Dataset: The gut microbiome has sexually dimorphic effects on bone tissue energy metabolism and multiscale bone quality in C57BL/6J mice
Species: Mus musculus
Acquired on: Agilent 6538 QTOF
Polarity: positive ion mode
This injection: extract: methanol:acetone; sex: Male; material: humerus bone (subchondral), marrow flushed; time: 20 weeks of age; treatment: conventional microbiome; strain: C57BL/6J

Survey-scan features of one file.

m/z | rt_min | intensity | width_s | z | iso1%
370.175 | 4.38 | 1.5e4 | 7 | 2 | 31
203.929 | 4.38 | 1.1e4 | 37 | - | -
654.379 | 4.38 | 8.5e3 | 11 | 2 | 83
201.928 | 4.41 | 6.3e4 | 35 | - | -
670.356 | 4.41 | 1.8e4 | 11 | 2 | 70
321.928 | 4.43 | 1.5e4 | 26 | - | -
111.088 | 4.43 | 9.9e3 | 30 | - | -
112.891 | 4.47 | 2.0e4 | 26 | - | -
757.353 | 4.47 | 1.5e4 | 10 | - | -
136.110 | 4.50 | 6.3e4 | 60 | - | -
112.895 | 4.50 | 1.9e4 | 15 | - | -
137.110 | 4.50 | 1.0e4 | 52 | - | -
122.095 | 4.52 | 3.0e5 | 80 | - | -
167.152 | 4.52 | 3.0e4 | 37 | - | -
337.902 | 4.52 | 1.1e4 | 25 | - | -
169.168 | 4.52 | 9.4e3 | 30 | - | -
102.127 | 4.54 | 3.8e5 | 26 | 1 | 8
242.922 | 4.54 | 1.5e4 | 18 | - | -
122.923 | 4.57 | 3.6e4 | 16 | - | -
258.896 | 4.57 | 1.7e4 | 15 | - | -
692.369 | 4.59 | 2.2e4 | 11 | 2 | 72
684.376 | 4.59 | 1.1e4 | 11 | - | -
274.870 | 4.61 | 1.4e4 | 14 | - | -
761.378 | 4.63 | 9.2e4 | 10 | 1 | 39
400.174 | 4.63 | 2.3e4 | 10 | 2 | 38
745.408 | 4.63 | 1.8e4 | 10 | 1 | 40
384.196 | 4.63 | 1.6e4 | 10 | 2 | 34
392.688 | 4.63 | 1.1e4 | 10 | - | -
250.196 | 4.66 | 5.3e4 | 10 | 1 | 13
206.170 | 4.66 | 4.5e4 | 10 | 1 | 14
104.229 | 4.66 | 1.8e4 | 12 | - | -
104.246 | 4.66 | 1.5e4 | 22 | - | -
104.282 | 4.66 | 1.3e4 | 15 | - | -
104.339 | 4.66 | 1.0e4 | 11 | - | -
241.996 | 4.66 | 9.2e3 | 7 | - | -
242.012 | 4.66 | 8.5e3 | 10 | - | -
294.221 | 4.68 | 2.1e4 | 14 | - | -
141.134 | 4.70 | 1.4e4 | 15 | - | -
801.379 | 4.70 | 1.2e4 | 8 | - | -
222.164 | 4.70 | 1.1e4 | 19 | - | -
343.958 | 4.70 | 9.0e3 | 10 | - | -
348.169 | 4.72 | 2.9e4 | 15 | 1 | 17
176.159 | 4.72 | 2.7e4 | 19 | - | -
288.174 | 4.72 | 1.9e4 | 16 | - | -
192.010 | 4.75 | 7.8e4 | 12 | - | -
207.982 | 4.75 | 4.3e4 | 12 | - | -
139.121 | 4.75 | 2.8e4 | 12 | - | -
266.193 | 4.75 | 2.2e4 | 20 | - | -
176.062 | 4.75 | 1.8e4 | 15 | - | -
436.224 | 4.75 | 1.6e4 | 10 | - | -
714.376 | 4.75 | 1.5e4 | 11 | 2 | 79
304.147 | 4.75 | 1.3e4 | 12 | - | -
345.061 | 4.77 | 2.1e4 | 10 | - | -
361.031 | 4.77 | 1.3e4 | 5 | - | -
748.516 | 4.77 | 9.9e3 | 10 | - | -
706.395 | 4.77 | 9.0e3 | 5 | 2 | 79
814.527 | 4.79 | 1.8e4 | 10 | 1 | 43
788.514 | 4.79 | 1.5e4 | 8 | - | -
790.527 | 4.79 | 1.4e4 | 12 | - | -
830.495 | 4.79 | 1.0e4 | 7 | - | -
113.105 | 4.79 | 9.1e3 | 15 | - | -
226.037 | 4.79 | 8.5e3 | 19 | - | -
162.109 | 4.81 | 6.4e4 | 15 | - | -
192.121 | 4.81 | 5.1e4 | 11 | - | -
792.543 | 4.81 | 3.9e4 | 10 | 1 | 50
329.087 | 4.81 | 1.8e4 | 11 | - | -
267.107 | 4.81 | 1.1e4 | 5 | - | -
786.494 | 4.81 | 1.0e4 | 12 | - | -
200.064 | 4.81 | 9.1e3 | 14 | - | -
176.035 | 4.84 | 6.1e4 | 14 | - | -
114.062 | 4.84 | 3.6e4 | 12 | - | -
188.065 | 4.84 | 2.8e4 | 11 | - | -
764.510 | 4.84 | 2.7e4 | 8 | 1 | 49
768.544 | 4.84 | 1.5e4 | 11 | 1 | 46
184.089 | 4.84 | 1.1e4 | 7 | - | -
146.056 | 4.84 | 8.5e3 | 8 | - | -
132.075 | 4.86 | 8.6e5 | 11 | 1 | 5
154.056 | 4.86 | 1.1e5 | 8 | - | -
136.045 | 4.86 | 9.4e4 | 8 | - | -
170.028 | 4.86 | 8.7e4 | 10 | - | -
332.198 | 4.86 | 7.0e4 | 14 | 1 | 16
805.411 | 4.86 | 5.0e4 | 8 | 1 | 36
414.195 | 4.86 | 4.4e4 | 8 | 2 | 40
285.124 | 4.86 | 2.7e4 | 7 | - | -
307.108 | 4.86 | 2.0e4 | 7 | - | -
137.073 | 4.86 | 1.1e4 | 14 | - | -
789.433 | 4.88 | 3.4e4 | 10 | 1 | 39
166.083 | 4.88 | 2.4e4 | 11 | - | -
107.045 | 4.88 | 2.3e4 | 11 | - | -
208.112 | 4.88 | 1.9e4 | 8 | - | -
392.165 | 4.88 | 1.7e4 | 12 | - | -
120.078 | 4.91 | 4.2e5 | 11 | 1 | 10
376.187 | 4.91 | 1.4e5 | 8 | 1 | 17
136.074 | 4.91 | 1.2e5 | 11 | - | -
103.053 | 4.91 | 7.8e4 | 12 | 1 | 16
123.042 | 4.91 | 6.5e4 | 11 | - | -
165.050 | 4.91 | 5.0e4 | 11 | - | -
406.214 | 4.91 | 4.5e4 | 10 | 2 | 43
310.218 | 4.91 | 3.6e4 | 18 | - | -
119.048 | 4.91 | 3.1e4 | 11 | - | -
